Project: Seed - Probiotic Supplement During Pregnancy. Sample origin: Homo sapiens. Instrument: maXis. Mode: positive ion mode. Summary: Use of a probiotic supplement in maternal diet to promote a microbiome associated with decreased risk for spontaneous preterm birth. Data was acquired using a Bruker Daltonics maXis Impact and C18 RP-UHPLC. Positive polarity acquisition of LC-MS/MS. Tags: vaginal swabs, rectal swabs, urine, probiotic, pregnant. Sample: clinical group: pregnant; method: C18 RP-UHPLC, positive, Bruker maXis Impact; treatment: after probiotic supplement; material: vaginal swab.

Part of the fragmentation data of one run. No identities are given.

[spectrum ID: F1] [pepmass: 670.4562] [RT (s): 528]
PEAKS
Mz=311.299 h=4
Mz=670.456 h=100
END

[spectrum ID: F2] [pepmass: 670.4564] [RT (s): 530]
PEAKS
Mz=184.894 h=2
Mz=283.267 h=3
Mz=667.483 h=2
Mz=670.456 h=100
END

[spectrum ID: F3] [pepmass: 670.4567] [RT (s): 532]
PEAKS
Mz=311.300 h=2
Mz=670.457 h=100
END

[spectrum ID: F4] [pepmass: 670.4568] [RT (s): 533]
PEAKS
Mz=669.442 h=2
Mz=670.362 h=1
Mz=670.457 h=100
END

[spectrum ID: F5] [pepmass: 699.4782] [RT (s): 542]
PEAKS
Mz=184.890 h=3
Mz=313.203 h=2
Mz=409.262 h=3
Mz=438.282 h=3
Mz=699.477 h=100
END

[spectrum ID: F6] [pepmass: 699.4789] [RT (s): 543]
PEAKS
Mz=284.808 h=1
Mz=467.308 h=2
Mz=696.409 h=1
Mz=699.476 h=100
END

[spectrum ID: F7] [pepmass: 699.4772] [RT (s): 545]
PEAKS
Mz=184.892 h=1
Mz=699.477 h=100
END

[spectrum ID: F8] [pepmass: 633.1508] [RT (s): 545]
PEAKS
Mz=184.889 h=1
Mz=225.060 h=1
Mz=267.003 h=1
Mz=268.993 h=1
Mz=299.075 h=1
Mz=355.072 h=1
Mz=356.073 h=1
Mz=357.073 h=2
Mz=633.152 h=100
END

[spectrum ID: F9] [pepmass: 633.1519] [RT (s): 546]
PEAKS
Mz=223.062 h=1
Mz=224.066 h=2
Mz=282.057 h=1
Mz=285.014 h=1
Mz=287.013 h=1
Mz=301.065 h=1
Mz=356.066 h=1
Mz=357.070 h=2
Mz=371.105 h=1
Mz=633.151 h=100
END

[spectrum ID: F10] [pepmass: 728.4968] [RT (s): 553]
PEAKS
Mz=725.473 h=3
Mz=725.510 h=5
Mz=726.505 h=3
Mz=728.498 h=100
END

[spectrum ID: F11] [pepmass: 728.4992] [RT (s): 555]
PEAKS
Mz=725.500 h=3
Mz=725.829 h=2
Mz=726.160 h=1
Mz=728.498 h=100
END

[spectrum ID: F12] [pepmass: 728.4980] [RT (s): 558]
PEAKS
Mz=184.889 h=1
Mz=337.105 h=3
Mz=338.110 h=1
Mz=413.259 h=1
Mz=706.487 h=1
Mz=725.502 h=1
Mz=725.819 h=1
Mz=726.167 h=2
Mz=728.498 h=100
END
